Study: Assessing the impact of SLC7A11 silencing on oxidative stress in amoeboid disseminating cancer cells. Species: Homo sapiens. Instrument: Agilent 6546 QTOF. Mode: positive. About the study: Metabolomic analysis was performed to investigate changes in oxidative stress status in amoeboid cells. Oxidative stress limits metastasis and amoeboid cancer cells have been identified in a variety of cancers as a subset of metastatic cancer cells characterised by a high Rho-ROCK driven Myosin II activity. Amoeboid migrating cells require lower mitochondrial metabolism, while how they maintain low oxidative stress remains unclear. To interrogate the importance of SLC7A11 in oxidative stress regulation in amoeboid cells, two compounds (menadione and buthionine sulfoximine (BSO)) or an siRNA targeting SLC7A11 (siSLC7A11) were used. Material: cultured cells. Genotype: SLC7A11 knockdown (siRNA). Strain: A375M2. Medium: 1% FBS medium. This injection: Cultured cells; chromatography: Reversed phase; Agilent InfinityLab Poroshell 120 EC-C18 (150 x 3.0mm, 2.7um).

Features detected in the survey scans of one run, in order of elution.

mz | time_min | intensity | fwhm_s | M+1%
957.290 | 10.23 | 5.9e3 | 5 | 106
1071.467 | 10.23 | 5.7e3 | 12 | -
905.727 | 10.23 | 5.6e3 | 8 | -
972.179 | 10.23 | 5.6e3 | 5 | -
906.191 | 10.23 | 5.4e3 | 9 | -
766.930 | 10.24 | 9.6e3 | 8 | -
766.853 | 10.24 | 9.6e3 | 8 | -
766.619 | 10.24 | 8.7e3 | 5 | -
869.968 | 10.24 | 7.6e3 | 5 | -
264.046 | 10.24 | 7.2e3 | 14 | -
712.220 | 10.24 | 6.2e3 | 8 | -
766.998 | 10.24 | 6.1e3 | 7 | -
712.004 | 10.24 | 5.9e3 | 10 | -
781.518 | 10.24 | 5.8e3 | 9 | -
952.179 | 10.24 | 5.3e3 | 10 | 62
372.150 | 10.26 | 1.0e4 | 5 | -
870.069 | 10.26 | 8.3e3 | 9 | -
869.870 | 10.26 | 7.9e3 | 9 | -
725.147 | 10.26 | 6.4e3 | 8 | -
195.112 | 10.26 | 6.0e3 | 7 | -
790.703 | 10.26 | 5.8e3 | 9 | -
869.768 | 10.26 | 5.4e3 | 7 | 99
1106.894 | 10.26 | 5.4e3 | 6 | 107
996.404 | 10.26 | 5.2e3 | 12 | 70
711.934 | 10.26 | 4.8e3 | 9 | -
764.784 | 10.26 | 4.8e3 | 34 | -
905.642 | 10.26 | 4.7e3 | 5 | -
830.753 | 10.28 | 8.8e3 | 8 | -
790.881 | 10.28 | 7.5e3 | 8 | -
697.356 | 10.28 | 6.4e3 | 4 | -
712.147 | 10.28 | 6.0e3 | 11 | -
966.406 | 10.28 | 5.9e3 | 5 | -
112.111 | 10.28 | 5.9e3 | 4 | -
295.094 | 10.28 | 5.7e3 | 4 | -
870.169 | 10.28 | 5.6e3 | 6 | -
180.929 | 10.29 | 2.1e4 | 142 | -
279.129 | 10.29 | 1.4e4 | 5 | -
113.070 | 10.29 | 1.1e4 | 5 | -
127.086 | 10.29 | 1.1e4 | 4 | -
791.164 | 10.29 | 6.5e3 | 7 | -
493.038 | 10.29 | 6.2e3 | 4 | -
791.066 | 10.29 | 6.0e3 | 11 | -
790.971 | 10.29 | 6.0e3 | 13 | -
183.147 | 10.29 | 5.7e3 | 4 | -
780.748 | 10.29 | 4.6e3 | 19 | -
301.111 | 10.31 | 1.2e4 | 6 | -
857.157 | 10.31 | 5.5e3 | 19 | -
917.282 | 10.31 | 4.7e3 | 7 | -
776.395 | 10.33 | 5.2e3 | 7 | -
261.129 | 10.33 | 4.9e3 | 11 | -
394.840 | 10.33 | 4.8e3 | 21 | -
298.868 | 10.34 | 1.5e4 | 131 | -
450.808 | 10.34 | 1.1e4 | 74 | -
223.092 | 10.34 | 9.9e3 | 6 | -
414.839 | 10.34 | 5.9e3 | 33 | -
713.417 | 10.36 | 1.8e4 | 5 | 41
340.176 | 10.36 | 1.8e4 | 5 | 38
130.085 | 10.36 | 1.2e4 | 7 | -
588.821 | 10.36 | 1.1e4 | 134 | -
652.407 | 10.36 | 1.0e4 | 5 | -
627.316 | 10.36 | 8.0e3 | 6 | -
304.885 | 10.36 | 7.5e3 | 66 | -
226.054 | 10.36 | 7.5e3 | 8 | -
410.816 | 10.36 | 7.4e3 | 78 | -
626.768 | 10.36 | 7.2e3 | 48 | -
1257.180 | 10.36 | 6.7e3 | 6 | -
632.785 | 10.36 | 6.3e3 | 76 | -
371.989 | 10.36 | 6.2e3 | 7 | -
418.876 | 10.36 | 6.1e3 | 16 | -
1257.408 | 10.36 | 6.1e3 | 4 | -
673.336 | 10.36 | 5.6e3 | 4 | -
352.933 | 10.36 | 5.3e3 | 61 | -
824.710 | 10.36 | 5.2e3 | 57 | -
802.729 | 10.36 | 5.1e3 | 52 | -
1028.604 | 10.36 | 5.0e3 | 13 | -
654.765 | 10.36 | 4.9e3 | 73 | -
158.080 | 10.38 | 1.6e4 | 7 | -
269.111 | 10.38 | 1.2e4 | 8 | -
453.341 | 10.38 | 1.1e4 | 6 | -
242.032 | 10.38 | 9.7e3 | 6 | -
943.226 | 10.38 | 9.5e3 | 8 | -
1028.789 | 10.38 | 7.7e3 | 5 | -
943.061 | 10.38 | 6.7e3 | 7 | -
1131.561 | 10.38 | 6.6e3 | 4 | -
326.867 | 10.38 | 5.7e3 | 19 | -
840.920 | 10.38 | 5.5e3 | 11 | -
1028.890 | 10.38 | 5.2e3 | 7 | -
870.587 | 10.38 | 5.2e3 | 9 | -
1028.975 | 10.38 | 5.1e3 | 9 | -
1131.773 | 10.38 | 4.9e3 | 5 | -
943.481 | 10.38 | 4.8e3 | 9 | -
854.149 | 10.39 | 9.3e3 | 11 | -
943.140 | 10.39 | 7.6e3 | 7 | -
919.778 | 10.39 | 7.4e3 | 16 | -
797.344 | 10.39 | 6.7e3 | 12 | -
1028.875 | 10.39 | 6.4e3 | 14 | -
394.850 | 10.39 | 6.4e3 | 76 | -
1131.762 | 10.39 | 6.2e3 | 6 | -
870.675 | 10.39 | 5.9e3 | 8 | -
919.859 | 10.39 | 5.8e3 | 6 | -
